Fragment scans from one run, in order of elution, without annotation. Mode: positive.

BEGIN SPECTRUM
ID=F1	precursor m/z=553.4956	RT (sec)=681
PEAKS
134.104[31], 158.960[44], 385.148[43], 441.216[100], 442.215[39], 492.547[36], 497.278[999], 498.281[314]
499.281[39], 500.278[38], 515.285[39], 518.343[31], 550.627[98], 550.870[34], 551.353[206], 551.425[41]
551.632[94], 551.836[35]
END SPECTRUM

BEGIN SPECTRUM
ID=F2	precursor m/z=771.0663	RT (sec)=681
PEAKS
97.028[125], 150.025[119], 158.962[432], 175.957[144], 219.216[171], 221.070[144], 226.952[999], 227.954[114]
237.212[128], 238.231[128], 275.155[157], 311.255[318], 335.260[125], 341.113[125], 362.931[367], 376.876[119]
430.918[356], 474.330[119], 495.295[777], 496.305[217], 498.900[475], 517.279[133], 519.293[570], 523.260[125]
525.264[152], 566.886[174], 571.479[138], 634.877[361], 636.904[125], 682.920[119], 686.570[119], 701.462[122]
702.836[174], 763.227[117], 768.510[147], 769.458[125]
END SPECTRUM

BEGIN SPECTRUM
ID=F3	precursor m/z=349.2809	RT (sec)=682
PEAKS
265.963[999], 347.126[978]
END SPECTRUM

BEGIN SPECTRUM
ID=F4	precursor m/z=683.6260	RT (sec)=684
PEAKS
136.109[520], 150.131[506], 158.966[506], 173.118[506], 177.086[657], 178.091[602], 226.951[561], 251.132[547]
266.863[821], 269.042[629], 270.968[575], 305.166[520], 317.212[520], 320.864[643], 323.817[547], 369.394[561]
379.922[903], 423.878[684], 447.895[890], 449.889[657], 492.544[561], 578.704[575], 595.433[697], 597.328[602]
600.449[616], 614.351[575], 617.448[547], 619.521[561], 637.208[602], 639.500[534], 654.389[561], 664.450[711]
667.403[520], 680.424[848], 680.617[547], 681.419[999]
END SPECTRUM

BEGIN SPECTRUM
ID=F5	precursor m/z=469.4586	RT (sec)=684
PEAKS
129.983[398], 172.108[449], 191.192[432], 197.975[364], 200.964[576], 226.948[584], 228.232[330], 242.285[356]
265.966[347], 302.032[356], 319.168[322], 325.165[305], 329.084[389], 336.835[313], 399.257[373], 401.941[279]
428.330[305], 466.311[296], 466.490[220], 466.537[999], 467.243[373], 467.380[457], 467.467[322], 467.500[296]
467.539[567]
END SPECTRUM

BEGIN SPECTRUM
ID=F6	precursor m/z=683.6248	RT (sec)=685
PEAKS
69.019[357], 109.093[421], 145.097[430], 175.960[495], 203.061[376], 216.925[348], 226.962[385], 228.953[367]
257.098[339], 267.204[486], 268.966[348], 287.133[476], 287.976[348], 311.297[385], 325.264[348], 331.216[513]
379.915[348], 381.136[385], 431.965[412], 441.307[394], 457.304[394], 499.145[357], 527.394[394], 530.858[385]
551.292[559], 585.385[376], 596.257[467], 613.783[339], 614.352[376], 618.500[385], 618.931[376], 644.500[376]
663.470[430], 681.329[476], 681.407[999], 681.529[339]
END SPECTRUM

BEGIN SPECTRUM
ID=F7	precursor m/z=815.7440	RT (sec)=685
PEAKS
150.127[517], 158.966[372], 173.076[289], 197.966[310], 226.951[999], 243.084[393], 247.074[331], 255.015[289]
268.092[296], 270.977[317], 271.980[289], 272.969[310], 281.169[379], 352.978[413], 362.927[365], 365.168[282]
382.273[310], 388.856[303], 399.256[303], 439.174[282], 440.513[351], 455.307[276], 497.304[406], 498.322[324]
506.946[276], 515.900[510], 540.308[324], 553.326[331], 585.477[310], 651.896[289], 731.464[420], 747.501[565]
749.513[806], 811.769[358], 813.090[400], 813.443[531]
END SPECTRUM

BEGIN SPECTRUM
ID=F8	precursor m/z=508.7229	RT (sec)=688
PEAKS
113.058[316], 154.178[367], 199.085[353], 226.949[485], 254.273[367], 255.289[316], 256.298[639], 257.298[360]
265.965[345], 270.315[617], 271.314[331], 284.331[360], 313.157[353], 315.174[294], 373.205[382], 426.182[338]
437.245[477], 438.158[345], 438.249[316], 439.137[316], 441.291[874], 442.297[470], 462.310[294], 468.155[294]
469.232[323], 469.325[977], 470.334[331], 471.351[323], 485.561[294], 503.811[301], 505.312[419], 505.549[698]
506.555[999], 507.063[367], 507.206[492]
END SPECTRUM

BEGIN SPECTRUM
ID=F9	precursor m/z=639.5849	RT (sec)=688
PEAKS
129.984[398], 197.978[427], 200.943[562], 210.997[398], 214.080[378], 225.167[427], 270.977[368], 283.262[893]
311.296[582], 333.230[368], 347.127[475], 362.936[437], 363.926[427], 402.943[388], 412.792[368], 434.003[388]
437.878[388], 483.179[368], 499.898[417], 547.636[466], 554.306[388], 558.281[562], 569.304[873], 569.465[456]
570.322[582], 573.360[543], 575.444[417], 593.604[398], 594.491[650], 603.843[533], 606.893[398], 607.623[398]
627.919[407], 636.608[524], 637.353[407], 637.395[999]
END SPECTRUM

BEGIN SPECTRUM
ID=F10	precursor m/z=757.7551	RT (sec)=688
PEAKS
129.984[411], 158.961[353], 226.949[353], 251.167[369], 271.977[395], 294.941[361], 309.299[336], 341.195[310]
352.793[353], 400.813[453], 421.235[470], 434.786[319], 436.074[453], 439.216[353], 487.917[395], 504.817[336]
521.871[428], 553.884[327], 554.863[344], 573.799[478], 581.978[336], 586.610[378], 608.286[336], 647.475[310]
690.526[327], 691.279[411], 692.831[563], 712.321[386], 713.394[999], 731.110[478], 753.464[411], 754.444[344]
754.500[344], 755.166[344], 755.463[999], 755.609[319]
END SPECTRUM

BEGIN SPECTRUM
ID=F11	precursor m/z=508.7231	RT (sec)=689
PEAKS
227.120[228], 254.282[317], 256.266[465], 256.297[638], 270.316[198], 271.319[218], 286.317[247], 303.077[247]
304.971[242], 315.138[218], 373.354[198], 392.860[228], 405.867[252], 436.501[188], 438.248[193], 441.300[559]
442.303[351], 443.299[188], 450.243[198], 452.513[193], 464.493[223], 465.371[188], 466.369[223], 466.498[351]
469.325[999], 471.106[262], 474.816[198], 505.348[208], 505.557[188], 505.701[198], 506.323[223], 506.555[435]
506.994[188]
END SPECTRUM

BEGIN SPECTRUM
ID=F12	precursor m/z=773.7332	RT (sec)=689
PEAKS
129.988[136], 145.047[106], 158.962[503], 158.986[131], 191.062[111], 200.951[121], 217.095[118], 226.952[740]
243.085[164], 243.945[141], 256.909[126], 265.966[131], 302.859[111], 335.247[121], 350.165[123], 362.930[156]
367.937[111], 430.912[418], 441.269[108], 475.046[111], 491.271[108], 495.294[194], 498.896[191], 504.856[116]
519.295[596], 520.300[171], 521.300[174], 566.888[128], 613.433[126], 641.402[103], 681.648[113], 739.536[151]
770.513[123], 770.847[116], 771.488[999], 772.099[123]
END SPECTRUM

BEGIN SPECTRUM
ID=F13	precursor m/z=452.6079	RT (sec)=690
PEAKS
164.921[544], 214.255[582], 228.232[999], 233.991[518], 256.266[860], 263.718[531], 309.194[607], 312.329[455]
371.162[480], 382.222[544], 393.221[544], 394.823[468], 403.173[670], 413.268[771], 413.308[455], 450.332[480]
450.399[480], 450.428[556], 450.851[506]
END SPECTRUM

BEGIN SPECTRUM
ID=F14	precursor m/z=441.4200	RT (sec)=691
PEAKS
172.114[45], 197.986[47], 214.931[65], 226.958[89], 228.993[42], 237.140[55], 266.284[46], 266.963[44]
270.319[44], 275.120[46], 283.178[49], 325.893[50], 337.266[57], 357.182[49], 371.152[51], 376.259[46]
382.207[62], 392.881[47], 396.882[43], 409.431[42], 419.224[55], 438.242[57], 438.504[999], 439.124[55]
439.248[81], 439.356[63], 439.506[502]
END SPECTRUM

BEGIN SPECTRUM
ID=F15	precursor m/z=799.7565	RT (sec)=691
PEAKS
109.030[237], 129.988[232], 136.116[223], 158.964[214], 182.898[237], 226.951[400], 242.095[232], 252.863[195]
259.009[200], 265.963[218], 270.928[204], 273.216[191], 285.100[232], 320.866[362], 340.133[311], 361.122[195]
362.931[214], 365.126[195], 406.012[195], 420.892[204], 430.910[395], 441.301[186], 488.885[256], 490.858[246]
497.316[181], 499.315[195], 519.292[400], 521.305[999], 533.884[191], 537.260[204], 551.493[209], 563.365[246]
593.846[237], 735.503[214], 796.542[181], 797.523[302]
END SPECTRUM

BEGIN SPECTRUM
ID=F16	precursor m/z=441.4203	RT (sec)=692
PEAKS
165.011[109], 189.030[78], 207.881[80], 215.048[85], 229.074[109], 229.105[104], 232.126[119], 242.006[96]
242.282[100], 255.719[122], 270.317[96], 274.118[78], 275.110[83], 287.147[91], 315.153[102], 315.190[72]
316.164[76], 335.289[89], 337.142[91], 345.283[78], 359.201[93], 371.160[96], 374.024[83], 375.939[111]
385.072[87], 401.132[76], 405.247[100], 421.346[98], 438.237[61], 438.506[999], 439.246[295], 439.337[59]
439.508[929]
END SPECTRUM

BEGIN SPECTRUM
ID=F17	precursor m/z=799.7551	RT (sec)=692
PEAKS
123.077[324], 133.106[318], 158.965[337], 161.136[286], 162.949[383], 220.034[292], 226.952[999], 239.234[298]
256.960[331], 305.174[298], 320.870[286], 328.943[331], 355.935[279], 362.933[441], 365.138[311], 379.923[279]
385.240[298], 392.219[311], 430.920[286], 464.379[305], 495.287[402], 496.297[493], 498.905[409], 519.300[882]
520.293[714], 521.312[526], 522.319[305], 523.318[357], 524.807[292], 545.353[370], 566.909[590], 598.973[298]
661.766[305], 727.451[279], 728.465[389], 735.534[279]
END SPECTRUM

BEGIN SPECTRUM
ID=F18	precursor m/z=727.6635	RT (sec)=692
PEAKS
130.991[233], 158.962[310], 190.140[172], 209.048[233], 252.871[189], 294.945[215], 329.258[233], 362.933[465]
424.324[159], 448.283[168], 450.275[362], 456.869[155], 456.935[224], 521.244[159], 523.604[189], 559.909[202]
648.488[181], 653.392[172], 654.380[172], 658.284[181], 658.346[172], 658.524[168], 676.786[172], 683.465[168]
684.776[168], 685.432[999], 686.427[250], 687.450[293], 694.443[198], 698.476[189], 723.576[177], 723.635[189]
725.476[215], 725.597[198], 725.662[258], 727.669[189]
END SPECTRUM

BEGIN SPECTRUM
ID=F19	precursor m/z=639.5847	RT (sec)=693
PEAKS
129.984[336], 159.973[484], 162.048[398], 165.013[320], 173.039[375], 209.119[359], 216.919[382], 226.950[999]
270.970[304], 303.146[328], 309.281[296], 311.300[289], 338.136[336], 362.927[523], 363.937[336], 405.843[289]
430.904[328], 432.788[312], 432.916[437], 432.949[320], 479.537[289], 507.300[375], 522.583[304], 550.572[304]
553.303[351], 573.473[343], 593.496[359], 593.602[328], 595.174[382], 617.911[390], 631.463[461], 636.357[367]
636.453[289], 637.393[304], 637.432[687], 637.598[351]
END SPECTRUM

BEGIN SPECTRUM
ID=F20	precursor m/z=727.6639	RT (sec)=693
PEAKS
226.954[622], 228.102[201], 246.121[236], 255.114[206], 262.105[191], 263.047[211], 265.958[206], 272.196[266]
311.289[196], 322.864[201], 329.108[196], 352.903[407], 362.940[276], 377.313[281], 405.943[206], 418.295[226]
420.871[236], 425.837[231], 430.958[231], 450.263[818], 463.263[306], 488.880[236], 524.819[221], 556.856[211]
592.822[216], 658.377[241], 682.708[206], 685.432[999], 686.438[296], 687.439[306], 719.880[226], 723.557[206]
724.557[216], 725.398[211], 726.038[256], 727.657[226]
END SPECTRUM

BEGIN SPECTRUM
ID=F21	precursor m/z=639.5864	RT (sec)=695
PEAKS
108.074[282], 150.125[311], 158.963[362], 173.155[355], 175.957[333], 177.014[362], 192.917[282], 200.953[289]
227.204[340], 251.188[391], 259.143[289], 283.261[782], 284.267[318], 294.936[369], 296.901[311], 300.998[333]
301.167[369], 310.328[427], 311.297[297], 347.166[289], 362.925[289], 363.932[326], 364.928[999], 367.010[311]
401.934[333], 420.858[297], 437.186[333], 567.304[376], 569.308[311], 570.332[347], 573.329[289], 576.397[405]
599.419[413], 626.836[333], 630.453[362], 636.411[311]
END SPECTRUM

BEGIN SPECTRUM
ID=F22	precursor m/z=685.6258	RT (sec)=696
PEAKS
134.999[69], 149.132[71], 166.091[105], 226.949[120], 239.092[71], 252.878[98], 255.200[91], 270.974[81]
271.078[127], 272.082[85], 294.938[71], 345.023[71], 345.249[78], 352.836[71], 362.922[139], 371.162[75]
379.910[69], 383.339[76], 430.921[119], 447.911[78], 469.912[80], 479.955[73], 486.942[68], 490.915[83]
515.887[76], 537.905[68], 546.713[75], 632.118[68], 634.895[73], 649.916[69], 655.217[75], 663.402[95]
681.944[68], 682.641[71], 683.135[80], 683.434[999]
END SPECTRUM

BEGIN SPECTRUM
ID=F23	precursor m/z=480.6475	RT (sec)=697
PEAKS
111.963[191], 117.107[272], 123.123[282], 128.110[201], 128.155[239], 162.942[206], 167.028[196], 175.953[210]
184.892[186], 209.053[215], 226.252[182], 228.231[373], 228.265[191], 229.234[598], 243.292[206], 254.279[229]
256.266[999], 257.265[378], 298.326[229], 326.336[316], 352.153[225], 388.292[296], 413.273[186], 434.330[234]
441.297[942], 441.374[186], 442.298[698], 443.298[191], 464.520[196], 468.853[210], 474.808[201], 475.060[210]
477.392[196], 478.284[210], 478.511[191]
END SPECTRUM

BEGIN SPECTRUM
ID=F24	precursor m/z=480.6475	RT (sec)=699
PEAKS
141.125[206], 150.128[184], 166.910[159], 175.957[170], 208.004[135], 215.988[209], 228.231[298], 229.228[269]
250.161[135], 255.066[138], 256.266[344], 257.271[315], 275.176[159], 284.294[149], 296.288[152], 312.334[167]
313.083[149], 315.167[159], 343.134[145], 364.891[145], 392.778[142], 398.362[195], 413.192[149], 421.259[145]
421.921[138], 441.294[999], 441.525[163], 442.301[372], 475.676[135], 477.525[152], 477.809[209], 478.327[152]
478.441[135]
END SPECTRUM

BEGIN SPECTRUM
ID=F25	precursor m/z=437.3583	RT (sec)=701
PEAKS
141.115[680], 162.997[708], 191.098[555], 209.197[500], 214.249[722], 218.166[736], 251.056[500], 253.885[514]
291.155[555], 300.967[430], 301.130[569], 315.107[500], 337.123[486], 350.009[611], 356.805[583], 371.156[999]
434.247[750], 434.290[597], 434.329[583], 434.358[611], 435.171[722], 435.202[652], 435.231[777], 435.299[333]
END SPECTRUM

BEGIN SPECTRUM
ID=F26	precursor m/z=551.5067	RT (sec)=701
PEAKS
226.945[599], 234.231[500], 254.279[524], 256.259[649], 271.082[474], 274.124[537], 279.284[674], 298.343[437]
347.141[462], 348.261[449], 353.397[537], 381.293[449], 394.396[599], 475.302[449], 481.254[999], 482.267[562]
498.241[637], 498.896[524], 503.252[500], 508.313[612], 518.335[537], 520.316[662], 546.183[612], 548.350[362]
548.565[724], 548.614[637], 549.442[524], 549.480[424], 549.569[599]
END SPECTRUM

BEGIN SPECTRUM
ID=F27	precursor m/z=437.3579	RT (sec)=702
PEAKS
93.069[809], 149.018[809], 165.087[999], 185.895[951], 217.139[555], 226.951[412], 232.980[523], 252.879[745]
285.295[587], 292.859[682], 300.964[619], 301.144[745], 321.872[824], 351.094[650], 371.160[412], 395.184[888]
423.353[587], 428.915[793], 434.259[555], 434.296[872], 435.093[634], 435.246[968], 435.314[555]
END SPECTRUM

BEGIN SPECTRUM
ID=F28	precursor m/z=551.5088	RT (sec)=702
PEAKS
113.136[465], 130.156[376], 199.099[386], 200.100[426], 209.039[485], 214.114[416], 226.949[386], 235.968[465]
243.115[376], 265.965[485], 268.298[465], 282.311[485], 298.346[455], 350.933[841], 397.902[514], 413.253[416]
441.308[702], 447.251[376], 465.515[445], 468.159[445], 469.210[416], 481.258[999], 481.684[376], 482.280[544]
483.350[396], 486.245[406], 486.412[396], 490.559[406], 541.340[475], 544.391[386], 548.363[554], 548.586[396]
548.852[426], 549.345[584], 549.394[416], 549.573[455]
END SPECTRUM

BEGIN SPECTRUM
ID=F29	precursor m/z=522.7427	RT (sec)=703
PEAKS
121.005[126], 172.008[110], 226.963[92], 227.202[114], 228.235[104], 240.270[90], 243.119[90], 256.260[173]
270.316[466], 271.323[234], 298.309[94], 313.105[94], 362.171[96], 388.940[173], 454.311[102], 454.939[94]
455.314[167], 456.315[140], 456.821[140], 459.082[96], 480.514[999], 481.521[228], 486.316[98], 518.337[100]
518.785[122], 518.849[96], 519.344[128], 519.559[214], 519.830[132], 520.574[360], 521.085[106], 521.185[92]
END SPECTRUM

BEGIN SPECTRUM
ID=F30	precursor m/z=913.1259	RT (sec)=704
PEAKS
158.962[78], 179.118[92], 197.975[85], 226.953[119], 339.162[89], 371.148[77], 421.330[82], 438.507[119]
463.346[94], 481.261[80], 482.213[78], 493.725[77], 494.569[999], 495.569[431], 496.567[150], 497.428[77]
522.604[82], 537.225[126], 540.379[82], 555.234[128], 556.245[114], 581.222[89], 582.221[85], 587.274[119]
614.232[84], 631.259[222], 632.252[119], 690.867[80], 848.588[112], 849.558[172], 850.562[162], 909.555[124]
909.643[135], 910.551[283], 910.676[99], 911.556[143]
END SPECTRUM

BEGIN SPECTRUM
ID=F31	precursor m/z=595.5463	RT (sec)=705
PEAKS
158.961[811], 184.986[367], 187.101[316], 216.120[444], 226.951[888], 230.105[316], 232.097[555], 252.872[359]
254.285[333], 256.266[333], 262.106[367], 265.954[393], 274.131[359], 283.262[341], 324.361[376], 325.049[307]
330.355[461], 331.175[410], 347.171[307], 347.779[410], 362.927[359], 480.545[316], 508.215[299], 520.099[350]
524.114[316], 525.289[999], 538.590[384], 558.855[333], 561.845[495], 564.352[384], 584.361[324], 593.279[316]
593.325[427], 593.365[393], 593.472[350], 593.642[341]
END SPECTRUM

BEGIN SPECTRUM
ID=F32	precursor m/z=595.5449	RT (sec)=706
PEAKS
173.076[271], 177.009[234], 184.882[213], 210.115[229], 219.161[276], 226.949[553], 243.111[207], 265.964[276]
276.927[260], 279.273[276], 294.943[415], 340.147[287], 362.926[213], 366.903[266], 388.839[239], 425.139[260]
426.173[213], 458.942[218], 459.907[223], 492.542[223], 525.286[999], 525.908[250], 526.137[207], 529.313[223]
534.467[271], 550.268[276], 554.917[218], 583.479[255], 583.590[223], 592.387[250], 592.890[260], 593.392[250]
END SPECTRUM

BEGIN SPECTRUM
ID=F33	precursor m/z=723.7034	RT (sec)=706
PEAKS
149.096[412], 200.948[290], 226.951[999], 238.219[374], 275.208[312], 285.247[335], 294.943[374], 300.960[366]
300.995[389], 305.176[335], 310.086[290], 344.214[335], 362.912[374], 385.180[305], 397.408[343], 430.914[374]
447.895[480], 456.823[305], 469.192[450], 469.269[518], 494.560[320], 495.298[838], 500.902[290], 522.160[343]
539.178[320], 554.163[290], 561.438[305], 589.382[320], 685.437[976], 686.431[419], 686.482[328], 719.819[526]
719.865[335], 721.426[297], 721.973[305]
END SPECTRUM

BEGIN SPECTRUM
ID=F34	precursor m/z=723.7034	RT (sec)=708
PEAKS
135.115[322], 139.111[315], 149.103[402], 158.971[335], 178.989[329], 216.925[369], 221.222[295], 226.949[999]
247.193[295], 265.988[396], 268.969[302], 285.240[852], 302.183[308], 311.259[536], 314.997[308], 362.924[570]
364.081[329], 388.863[329], 441.244[295], 465.033[342], 469.271[798], 470.271[315], 495.290[905], 496.307[724]
497.283[315], 508.591[288], 511.282[342], 605.059[329], 653.430[302], 657.424[329], 685.434[744], 686.437[423]
687.443[389], 720.969[443], 721.434[355], 721.533[530]
END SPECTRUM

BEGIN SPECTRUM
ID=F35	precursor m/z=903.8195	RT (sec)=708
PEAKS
150.121[97], 158.963[147], 226.948[999], 244.923[92], 265.968[110], 277.096[94], 294.936[104], 342.021[117]
362.923[97], 388.844[108], 401.955[101], 411.183[104], 430.913[175], 431.927[94], 441.294[104], 483.328[101]
494.562[129], 495.568[210], 498.892[101], 498.958[101], 508.594[110], 547.267[147], 555.002[101], 587.253[106]
605.896[97], 607.249[99], 613.245[145], 631.253[138], 631.527[159], 634.872[147], 662.295[104], 663.325[94]
702.861[180], 711.942[99], 724.548[97], 901.583[186]
END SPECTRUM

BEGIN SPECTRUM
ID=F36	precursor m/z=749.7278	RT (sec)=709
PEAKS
122.090[172], 135.004[119], 135.115[155], 158.958[172], 203.055[158], 226.947[269], 271.163[194], 273.189[119]
293.237[147], 294.938[122], 300.981[122], 311.259[264], 315.198[117], 317.035[119], 329.245[142], 441.282[117]
473.313[117], 475.029[147], 494.566[122], 495.290[999], 496.300[289], 497.290[180], 615.337[133], 683.437[216]
684.529[117], 685.450[139], 700.826[136], 707.146[122], 709.413[122], 710.370[177], 711.395[128], 746.579[166]
746.845[419], 747.444[155], 747.560[177], 747.856[252]
END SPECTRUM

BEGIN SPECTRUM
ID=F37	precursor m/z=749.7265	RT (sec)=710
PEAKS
97.028[41], 123.115[41], 127.036[56], 135.002[45], 163.109[46], 189.082[61], 201.077[48], 216.925[40]
226.952[102], 237.219[107], 253.071[49], 311.253[158], 393.354[40], 420.320[40], 421.153[40], 447.900[40]
456.853[71], 473.307[74], 474.314[47], 479.171[41], 495.293[999], 496.292[232], 497.306[71], 498.311[51]
683.433[89], 683.477[58], 685.431[71], 694.357[59], 709.380[75], 710.379[44], 712.386[54], 745.626[46]
746.842[281], 746.930[44], 747.579[46], 747.849[163]
END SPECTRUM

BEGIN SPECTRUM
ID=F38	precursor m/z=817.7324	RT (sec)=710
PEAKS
158.959[43], 197.080[49], 226.947[123], 237.222[49], 265.966[43], 281.059[49], 299.201[52], 300.081[43]
313.266[48], 347.289[48], 393.334[45], 430.919[44], 454.288[63], 495.298[165], 495.569[45], 496.294[88]
498.887[43], 508.586[44], 520.289[45], 536.294[44], 559.333[61], 663.490[47], 749.427[49], 749.518[999]
750.521[377], 751.521[50], 755.429[43], 771.489[61], 772.243[44], 772.509[101], 773.538[49], 796.759[49]
814.522[45], 815.066[49], 815.259[60], 815.513[390]
END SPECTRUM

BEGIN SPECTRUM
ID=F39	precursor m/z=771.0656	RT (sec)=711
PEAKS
62.057[83], 158.961[273], 159.963[83], 182.061[103], 226.951[999], 227.955[90], 247.196[119], 252.198[94]
253.072[101], 265.958[99], 294.940[87], 300.167[83], 354.311[137], 359.362[101], 362.926[163], 381.293[99]
404.761[94], 430.913[486], 441.303[94], 458.313[99], 496.944[87], 498.901[320], 566.882[186], 634.437[123]
634.857[99], 634.908[85], 646.877[99], 683.661[103], 701.403[83], 702.868[154], 728.453[117], 741.876[99]
767.512[163], 767.953[154], 768.052[119], 769.457[141]
END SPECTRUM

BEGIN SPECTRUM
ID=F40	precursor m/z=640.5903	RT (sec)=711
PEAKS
122.092[408], 158.004[580], 226.959[537], 261.138[548], 270.982[494], 272.147[429], 283.260[999], 284.264[558]
287.146[408], 288.148[516], 301.278[419], 309.267[763], 318.279[397], 331.165[429], 354.090[612], 359.170[451]
436.946[440], 447.941[612], 449.196[462], 474.193[429], 485.306[451], 498.821[548], 503.734[440], 505.885[462]
508.942[494], 553.284[472], 555.997[408], 573.731[429], 601.546[408], 621.379[408], 637.347[816], 637.476[462]
637.900[516], 638.521[451], 638.612[655]
END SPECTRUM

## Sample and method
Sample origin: Cyanobacteria
Acquired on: maXis
Preparation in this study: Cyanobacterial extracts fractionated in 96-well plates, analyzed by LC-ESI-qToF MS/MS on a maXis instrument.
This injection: method: LC-ESI-qToF MS/MS, maXis
Dataset: Cyanobacteria
